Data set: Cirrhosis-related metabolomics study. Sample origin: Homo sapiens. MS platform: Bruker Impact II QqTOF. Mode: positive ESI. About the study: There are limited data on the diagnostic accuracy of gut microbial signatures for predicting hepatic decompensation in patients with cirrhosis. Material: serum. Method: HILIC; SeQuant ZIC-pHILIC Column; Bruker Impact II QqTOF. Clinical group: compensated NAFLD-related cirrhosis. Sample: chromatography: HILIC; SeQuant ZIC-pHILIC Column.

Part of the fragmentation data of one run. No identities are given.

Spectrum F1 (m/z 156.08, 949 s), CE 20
98.98 (39), 110.08 (100)

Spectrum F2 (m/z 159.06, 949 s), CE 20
84.08 (83), 98.98 (100)

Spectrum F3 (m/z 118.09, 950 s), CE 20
118.09 (100)

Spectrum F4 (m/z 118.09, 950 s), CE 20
118.09 (100)

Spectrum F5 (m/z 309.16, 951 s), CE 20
84.08 (100), 128.08 (69), 130.09 (44), 225.13 (46), 273.15 (68), 291.16 (29), 309.17 (84)

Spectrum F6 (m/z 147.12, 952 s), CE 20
84.09 (100)

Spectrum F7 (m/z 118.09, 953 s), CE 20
118.09 (100)

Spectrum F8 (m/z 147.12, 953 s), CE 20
84.08 (100)

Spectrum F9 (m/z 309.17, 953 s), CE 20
84.08 (100), 128.08 (76), 130.09 (34), 225.13 (49), 273.15 (45), 291.16 (40), 309.17 (76)

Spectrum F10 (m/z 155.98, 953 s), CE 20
83.06 (36), 98.98 (26), 110.08 (100)

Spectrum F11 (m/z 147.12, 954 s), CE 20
84.08 (100), 130.09 (19)

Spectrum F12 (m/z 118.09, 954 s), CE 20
118.09 (100)

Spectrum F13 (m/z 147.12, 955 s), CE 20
84.08 (100), 130.09 (22)

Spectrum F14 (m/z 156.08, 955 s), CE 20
110.08 (100)

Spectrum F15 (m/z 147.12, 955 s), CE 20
84.09 (100), 130.09 (17)

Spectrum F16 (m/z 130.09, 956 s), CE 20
84.09 (100)

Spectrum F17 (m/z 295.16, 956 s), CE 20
70.07 (100), 116.08 (82), 277.15 (40), 295.16 (82)

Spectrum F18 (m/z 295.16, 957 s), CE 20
70.07 (96), 116.08 (100), 147.12 (37), 259.14 (50), 277.15 (43), 295.16 (88)

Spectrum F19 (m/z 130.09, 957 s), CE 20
84.08 (100)

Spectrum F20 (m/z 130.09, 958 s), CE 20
70.07 (17), 84.08 (100)

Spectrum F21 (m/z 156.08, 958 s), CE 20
98.98 (28), 110.08 (100)

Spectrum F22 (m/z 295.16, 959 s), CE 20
70.07 (53), 84.09 (30), 116.08 (63), 130.09 (31), 144.07 (14), 147.12 (100), 259.14 (23), 277.14 (31), 295.16 (56)

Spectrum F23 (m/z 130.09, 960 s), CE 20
84.08 (100), 130.09 (17)

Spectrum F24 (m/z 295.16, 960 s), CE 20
70.07 (30), 84.08 (35), 116.08 (23), 130.09 (44), 147.12 (100), 148.12 (8), 259.14 (16), 277.15 (9), 295.16 (19)

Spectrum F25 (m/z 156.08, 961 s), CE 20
83.06 (21), 110.08 (100), 156.08 (20)

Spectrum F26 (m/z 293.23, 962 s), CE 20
70.07 (6), 84.08 (24), 116.08 (6), 129.11 (2), 130.09 (43), 131.10 (2), 147.12 (100), 148.12 (6), 259.14 (4), 277.15 (2)

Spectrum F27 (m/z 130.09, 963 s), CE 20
84.08 (100), 85.09 (5), 130.09 (10)

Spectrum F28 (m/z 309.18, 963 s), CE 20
84.08 (100), 128.07 (72), 309.17 (96)

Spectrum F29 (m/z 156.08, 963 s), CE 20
83.06 (32), 98.98 (22), 110.08 (100)

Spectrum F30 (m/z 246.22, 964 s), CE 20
88.08 (28), 246.21 (100)
